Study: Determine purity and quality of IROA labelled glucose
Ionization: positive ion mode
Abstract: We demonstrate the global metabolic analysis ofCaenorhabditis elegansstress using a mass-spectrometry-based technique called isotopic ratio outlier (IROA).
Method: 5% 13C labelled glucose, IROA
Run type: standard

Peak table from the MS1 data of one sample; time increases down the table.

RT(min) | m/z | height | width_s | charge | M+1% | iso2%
0.18 | 105.034 | 1.7e5 | 7 | - | - | -
0.18 | 151.089 | 1.7e5 | 7 | - | - | -
0.19 | 133.064 | 3.2e5 | 3 | - | - | -
0.19 | 152.003 | 2.5e5 | 44 | - | - | -
0.19 | 112.121 | 1.7e5 | 27 | - | - | -
0.19 | 88.525 | 1.7e5 | 5 | - | - | -
0.19 | 128.082 | 1.7e5 | 2 | - | - | -
0.19 | 207.985 | 1.6e5 | 8 | - | - | -
0.19 | 203.107 | 2.0e5 | 41 | - | - | -
0.19 | 224.044 | 1.7e5 | 32 | - | - | -
0.19 | 190.080 | 1.5e5 | 8 | - | - | -
0.19 | 79.055 | 1.3e5 | 2 | - | - | -
0.19 | 153.959 | 1.3e5 | 3 | - | - | -
0.20 | 198.001 | 3.3e5 | 42 | - | - | -
0.20 | 150.037 | 1.4e5 | 3 | - | - | -
0.20 | 132.083 | 2.6e5 | 43 | - | - | -
0.20 | 177.055 | 2.3e5 | 38 | - | - | -
0.20 | 175.131 | 1.7e5 | 10 | - | - | -
0.20 | 116.107 | 1.5e5 | 32 | - | - | -
0.20 | 126.990 | 1.4e5 | 4 | - | - | -
0.20 | 284.153 | 1.3e5 | 4 | - | - | -
0.21 | 133.064 | 2.8e5 | 3 | - | - | -
0.21 | 207.057 | 1.5e5 | 4 | - | - | -
0.21 | 179.991 | 1.4e5 | 2 | - | - | -
0.23 | 129.102 | 2.0e5 | 41 | - | - | -
0.24 | 105.070 | 2.5e5 | 44 | - | - | -
0.24 | 139.035 | 1.4e5 | 15 | - | - | -
0.24 | 112.076 | 1.4e5 | 2 | - | - | -
0.24 | 125.964 | 3.9e5 | 3 | - | - | -
0.24 | 163.998 | 2.0e5 | 36 | - | - | -
0.24 | 122.044 | 1.9e5 | 46 | - | - | -
0.25 | 241.884 | 1.8e5 | 17 | - | - | -
0.25 | 144.542 | 1.6e5 | 5 | - | - | -
0.25 | 101.070 | 1.3e5 | 3 | - | - | -
0.25 | 130.032 | 1.7e5 | 35 | - | - | -
0.25 | 100.033 | 1.5e5 | 6 | - | - | -
0.25 | 225.097 | 1.4e5 | 4 | - | - | -
0.25 | 157.159 | 1.3e5 | 3 | - | - | -
0.26 | 519.139 | 1.8e5 | 12 | - | - | -
0.26 | 204.123 | 1.3e5 | 3 | - | - | -
0.26 | 299.126 | 1.6e5 | 6 | - | - | -
0.26 | 89.940 | 1.5e5 | 3 | - | - | -
0.27 | 121.966 | 1.5e5 | 2 | - | - | -
0.27 | 217.159 | 1.5e5 | 5 | - | - | -
0.27 | 282.910 | 1.4e5 | 4 | - | - | -
0.28 | 121.029 | 1.4e5 | 8 | - | - | -
0.28 | 112.076 | 1.3e5 | 2 | - | - | -
0.28 | 133.064 | 3.1e5 | 4 | - | - | -
0.28 | 120.065 | 2.7e5 | 44 | - | - | -
0.28 | 89.051 | 1.9e5 | 5 | - | - | -
0.28 | 91.047 | 1.5e5 | 12 | - | - | -
0.28 | 156.102 | 1.4e5 | 13 | - | - | -
0.29 | 207.057 | 1.6e5 | 4 | - | - | -
0.29 | 149.117 | 1.3e5 | 4 | - | - | -
0.30 | 141.091 | 6.9e5 | 39 | - | - | -
0.30 | 190.090 | 1.7e5 | 37 | - | - | -
0.30 | 126.990 | 1.4e5 | 4 | - | - | -
0.30 | 150.027 | 1.3e5 | 6 | - | - | -
0.30 | 355.070 | 1.3e5 | 2 | - | - | -
0.30 | 202.115 | 1.3e5 | 6 | - | - | -
0.30 | 151.064 | 2.5e5 | 3 | - | - | -
0.30 | 164.115 | 2.1e5 | 44 | - | - | -
0.31 | 162.051 | 2.0e5 | 36 | - | - | -
0.31 | 211.110 | 1.9e5 | 33 | - | - | -
0.31 | 83.536 | 1.7e5 | 3 | - | - | -
0.31 | 104.050 | 1.4e5 | 2 | - | - | -
0.32 | 209.154 | 1.8e5 | 36 | - | - | -
0.32 | 123.023 | 1.6e5 | 13 | - | - | -
0.32 | 178.089 | 1.5e5 | 24 | - | - | -
0.32 | 153.959 | 1.3e5 | 3 | - | - | -
0.32 | 138.136 | 1.3e5 | 10 | - | - | -
0.33 | 125.964 | 3.6e5 | 4 | - | - | -
0.33 | 174.984 | 2.0e5 | 37 | - | - | -
0.33 | 131.107 | 1.3e5 | 5 | - | - | -
0.33 | 129.055 | 7.2e5 | 4 | - | - | -
0.33 | 123.035 | 1.6e5 | 3 | - | - | -
0.33 | 181.086 | 1.4e5 | 4 | - | - | -
0.33 | 168.096 | 1.3e5 | 4 | - | - | -
0.34 | 133.064 | 3.1e5 | 4 | - | - | -
0.34 | 147.080 | 2.3e5 | 45 | - | - | -
0.34 | 159.965 | 1.8e5 | 21 | - | - | -
0.34 | 111.039 | 1.8e5 | 3 | - | - | -
0.34 | 99.014 | 1.7e5 | 4 | - | - | -
0.34 | 211.077 | 1.6e5 | 20 | - | - | -
0.35 | 94.046 | 2.1e5 | 3 | - | - | -
0.36 | 151.063 | 2.3e5 | 5 | - | - | -
0.36 | 199.180 | 1.8e5 | 43 | - | - | -
0.36 | 105.046 | 1.4e5 | 2 | - | - | -
0.36 | 198.079 | 1.3e5 | 3 | - | - | -
0.36 | 196.045 | 1.3e5 | 2 | - | - | -
0.37 | 185.154 | 1.6e5 | 4 | - | - | -
0.37 | 167.056 | 1.8e5 | 20 | - | - | -
0.37 | 79.055 | 1.6e5 | 26 | - | - | -
0.37 | 179.991 | 1.4e5 | 4 | - | - | -
0.38 | 129.055 | 6.3e5 | 2 | - | - | -
0.38 | 100.033 | 1.8e5 | 8 | - | - | -
0.39 | 121.029 | 1.5e5 | 4 | - | - | -
0.39 | 114.967 | 1.4e5 | 9 | - | - | -
0.39 | 104.050 | 1.3e5 | 2 | - | - | -
0.39 | 284.152 | 1.3e5 | 3 | - | - | -
